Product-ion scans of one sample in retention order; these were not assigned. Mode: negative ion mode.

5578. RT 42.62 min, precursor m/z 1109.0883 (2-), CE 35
354.6805:1 525.4579:3 1065.6353:3 1833.8702:1 1838.7675:5 1873.1384:2 1896.8434:2 1915.2374:1 1925.4530:1 1965.9305:5 1969.8523:100 1970.9089:3 1974.4720:3 1983.6481:1 1986.0419:5 1994.8783:3 1999.0007:2

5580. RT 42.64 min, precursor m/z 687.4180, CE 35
209.2008:3 227.1986:19 266.2634:1 345.2509:1 363.4072:3 393.3648:2 415.3431:7 437.3367:100 438.3162:3 459.3773:11 476.5531:1 477.5308:2 550.5441:5 556.3453:2 669.4670:3 670.5698:1

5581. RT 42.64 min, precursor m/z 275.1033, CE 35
108.9838:12 126.9140:100 147.0062:13 164.1299:1 214.1380:1 231.1779:14 257.1948:1

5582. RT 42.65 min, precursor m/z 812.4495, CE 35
243.2534:2 279.3061:2 293.1931:1 323.1675:7 337.3348:2 340.2988:8 354.3984:1 357.2748:1 468.3574:100 471.4908:8 486.4539:7 530.2660:1 548.4888:2 566.3710:6 582.5106:2 583.4399:4 600.4523:1 637.5233:2 681.3887:4 728.9931:1 777.3348:3 794.4544:18 795.4984:20

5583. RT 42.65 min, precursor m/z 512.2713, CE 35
210.0978:2 228.1702:4 239.2278:1 283.1088:2 379.4114:6 397.2940:100 468.3690:1 494.3968:22

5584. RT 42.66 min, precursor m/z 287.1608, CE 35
115.9579:100 125.9393:1 152.0192:12 165.9734:1 169.9956:35 171.1398:8 182.0712:1 184.0388:3 215.1646:6 225.1667:2 230.0049:27 231.0874:3 243.2096:14 257.1179:5 269.1777:1

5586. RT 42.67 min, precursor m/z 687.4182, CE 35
209.1150:4 227.1421:20 232.1219:1 266.0724:1 345.3145:2 363.2335:2 393.3954:1 415.4515:6 437.3548:100 438.5027:2 459.2934:10 477.5198:3 550.5711:4 556.2469:3 669.4501:4 670.5368:1

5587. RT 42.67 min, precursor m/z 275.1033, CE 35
109.0070:11 126.9179:100 146.9867:11 164.0754:2 214.1327:2 231.1476:13 257.1656:1

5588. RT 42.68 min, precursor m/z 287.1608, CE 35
116.0342:100 126.0213:2 151.9408:12 170.0095:35 171.1890:9 184.1289:2 215.1875:4 225.1960:1 230.0480:26 231.1035:1 243.2269:15 257.1299:4 269.2726:1

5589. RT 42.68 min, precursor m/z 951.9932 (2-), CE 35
546.4529:8 612.8589:5 626.3582:11 643.5606:16 644.5806:4 659.4243:15 660.4360:4 735.0134:5 771.5086:92 772.4921:33 773.4666:4 789.5396:14 848.7831:20 869.5517:17 875.2432:5 886.4289:5 923.2133:4 930.4237:4 931.2347:28 932.0634:7 934.4842:18 935.2680:33 1017.4692:17 1018.6046:9 1114.5984:100 1115.5867:49 1116.6333:11 1209.6553:7 1225.9961:5 1226.7369:26 1227.7274:13 1228.7373:5 1242.5259:7 1260.6550:16 1261.8784:8 1357.5424:5

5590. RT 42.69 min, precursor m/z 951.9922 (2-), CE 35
436.4161:4 546.3895:6 626.4504:5 627.5567:4 643.5053:13 659.3779:8 660.4421:7 754.5258:6 771.4898:74 772.4813:18 789.5614:13 790.5654:3 810.8345:3 819.6362:7 848.5677:26 869.7271:14 886.3683:5 922.4694:7 931.0257:18 931.6568:8 934.6868:27 1017.5640:20 1018.5604:4 1114.5403:100 1115.6431:34 1209.7913:4 1225.9189:5 1226.6702:29 1227.6265:12 1242.5751:8 1243.5442:3 1244.6379:5 1260.6989:15 1261.6666:6 1357.6433:6 1358.6300:4

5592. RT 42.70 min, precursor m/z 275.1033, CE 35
108.9964:11 127.0187:100 147.0232:14 214.1859:2 231.1033:12

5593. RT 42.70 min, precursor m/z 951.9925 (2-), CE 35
546.4384:4 613.3473:5 626.4241:13 643.4356:24 644.5208:4 659.4150:25 660.4916:7 734.4413:4 754.5986:6 771.4965:97 772.5196:31 789.5435:16 790.5822:6 819.9485:5 848.3900:12 849.1346:13 869.4083:10 870.0717:9 922.3365:7 930.9543:29 931.7891:17 934.4839:28 935.1911:28 1017.5345:24 1018.6234:9 1114.6306:100 1115.5876:52 1116.6281:6 1209.4985:5 1226.6686:35 1227.6514:23 1243.5210:5 1244.5748:6 1260.6066:12 1261.6392:9 1357.8309:7

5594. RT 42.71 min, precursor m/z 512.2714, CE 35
210.0228:3 228.1580:4 239.3028:2 283.2094:3 379.3356:6 397.3040:100 468.2411:1 494.2643:19

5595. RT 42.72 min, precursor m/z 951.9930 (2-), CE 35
396.3416:4 436.3263:4 626.4749:10 643.4531:17 659.4135:16 660.5075:7 754.4568:8 771.4810:85 772.4896:17 789.5178:12 790.4899:4 819.6686:6 848.6623:21 868.7548:5 869.6250:13 875.1629:4 921.7672:4 922.5880:3 930.9482:26 931.6755:10 934.4079:20 935.1794:15 1017.5533:20 1018.6579:7 1114.5938:100 1115.6899:23 1209.7139:4 1225.5669:3 1226.6267:31 1227.6360:10 1242.6619:9 1243.8464:3 1244.6909:5 1260.5784:13 1261.6915:5 1357.6381:5

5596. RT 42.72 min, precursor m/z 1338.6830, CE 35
517.3952:4 647.5581:3 657.3571:1 675.2944:1 761.5855:10 829.4552:3 876.5759:3 925.4022:2 926.6593:2 943.4980:11 955.5890:9 956.5166:5 973.5315:11 1039.5669:3 1056.6193:3 1068.4829:3 1069.5635:2 1086.5667:2 1087.5769:2 1117.5004:1 1132.6680:2 1162.7809:1 1175.5566:2 1176.2488:2 1176.8735:7 1187.7275:3 1188.6212:2 1193.6581:52 1205.6484:53 1206.6150:29 1223.6948:100 1264.7043:2 1290.6243:3 1302.4749:3 1308.7517:5 1320.5665:69

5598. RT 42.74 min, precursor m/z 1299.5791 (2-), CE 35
1154.1907:100 1167.2317:2 1277.7433:4 1281.7604:2

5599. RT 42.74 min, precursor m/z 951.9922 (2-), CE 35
436.2412:6 564.4357:4 613.2120:4 626.3531:10 643.4020:19 644.5738:6 659.4545:15 660.4911:6 754.4106:7 771.5200:100 772.5425:34 773.4583:5 789.5218:18 819.7994:4 848.7285:20 869.6743:15 886.5903:5 921.8754:5 922.8641:10 931.3365:35 932.1734:4 934.7405:39 935.6130:9 1017.6204:15 1018.6310:9 1114.5734:100 1115.5715:50 1116.6442:9 1209.1281:3 1226.6782:31 1227.6356:21 1242.6504:6 1243.6174:4 1260.6364:15 1261.5938:8 1357.6875:4

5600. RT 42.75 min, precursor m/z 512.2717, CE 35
194.1298:1 210.1212:2 228.0925:4 239.2506:2 283.0618:4 379.4373:6 397.2889:100 468.3465:1 494.3019:17

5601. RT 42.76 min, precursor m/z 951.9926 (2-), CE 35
396.4123:5 436.3311:4 613.0472:3 626.3930:9 643.4589:20 659.4363:11 660.4622:6 679.5728:3 754.0878:4 754.7989:6 771.4838:92 772.5242:17 789.4964:11 790.5087:5 848.7039:32 869.5291:15 874.9997:5 886.6298:5 922.4525:5 931.1169:21 931.7568:8 934.6981:34 935.5331:7 1017.4996:20 1018.5159:5 1114.5980:100 1115.6576:31 1208.7972:5 1209.6708:6 1225.7450:4 1226.6464:33 1227.6589:13 1242.5424:4 1243.6458:4 1260.7085:11 1357.5955:6

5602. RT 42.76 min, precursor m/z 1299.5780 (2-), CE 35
1130.9652:1 1138.9673:1 1154.0479:100 1154.9613:2 1190.8479:1 1200.2390:1 1275.6091:1 1277.0608:3 1280.5667:2 1281.6729:1 1634.8463:3 1983.6661:10

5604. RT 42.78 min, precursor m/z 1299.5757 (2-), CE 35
1154.2361:100 1167.3235:2 1277.7811:5

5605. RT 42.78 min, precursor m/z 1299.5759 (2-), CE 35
1145.4343:1 1154.3788:100 1167.2954:2 1269.1868:1 1277.9397:6

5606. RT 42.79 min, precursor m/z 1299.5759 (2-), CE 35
1153.9973:100 1167.0098:1 1230.8433:1 1277.6843:9 1281.0476:1 1634.8964:2

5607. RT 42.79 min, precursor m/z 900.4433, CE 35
323.2398:4 324.3098:8 403.2852:6 420.6518:2 421.3402:8 438.3021:10 461.2333:3 545.5588:2 551.4641:15 557.4459:2 575.4248:9 631.4443:33 642.4754:4 649.4044:37 654.2360:4 666.4342:8 672.3971:29 690.3262:2 735.4777:1 755.3970:1 785.5131:1 852.4579:5 856.4962:1 864.5049:5 865.5405:1 870.5146:36 882.4684:100 883.5276:7

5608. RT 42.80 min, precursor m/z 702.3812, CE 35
229.1737:2 230.0065:1 237.2053:1 241.1911:2 273.1372:16 279.2290:5 280.2613:3 281.2827:1 293.2487:7 297.2972:17 300.3078:1 335.2722:1 343.2669:2 387.1500:1 404.2999:11 421.2758:3 425.4771:2 426.4321:1 461.2657:1 465.2924:5 474.4327:3 501.3328:1 518.4321:100 527.4803:5 571.2482:5 586.2569:1 596.4477:2 631.4730:2 641.5701:4 658.5507:2 683.4207:4 684.4910:5 685.4913:16

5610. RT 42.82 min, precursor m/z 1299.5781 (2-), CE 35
1139.0728:1 1154.2057:100 1167.2726:2 1277.6414:3 1278.2422:2 1634.6908:1

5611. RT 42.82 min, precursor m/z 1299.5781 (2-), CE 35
1154.0702:100 1167.0137:2 1277.6348:6 1980.6512:4

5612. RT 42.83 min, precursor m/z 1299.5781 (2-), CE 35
1145.2772:1 1154.3987:100 1167.3485:2 1277.8661:6 1989.6205:3

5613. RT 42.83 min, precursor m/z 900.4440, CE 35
323.3107:4 324.2053:10 377.2776:1 403.2662:9 420.7319:2 421.3705:5 438.3628:9 461.3022:2 545.2761:3 551.5134:18 557.3499:1 575.3279:8 613.4597:1 631.4498:36 642.4437:5 649.3409:39 654.2916:4 666.5128:8 672.4382:35 690.2632:2 735.5928:2 785.4765:1 852.4990:6 856.7272:1 864.5831:3 870.4940:46 882.4297:100 883.5229:7

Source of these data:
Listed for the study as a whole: food metagenome, blank sample
Instrument: LTQ-FT (Thermo Fisher Scientific)
Sample: organism: food metagenome; food: Cheese (Parmesan)
Project: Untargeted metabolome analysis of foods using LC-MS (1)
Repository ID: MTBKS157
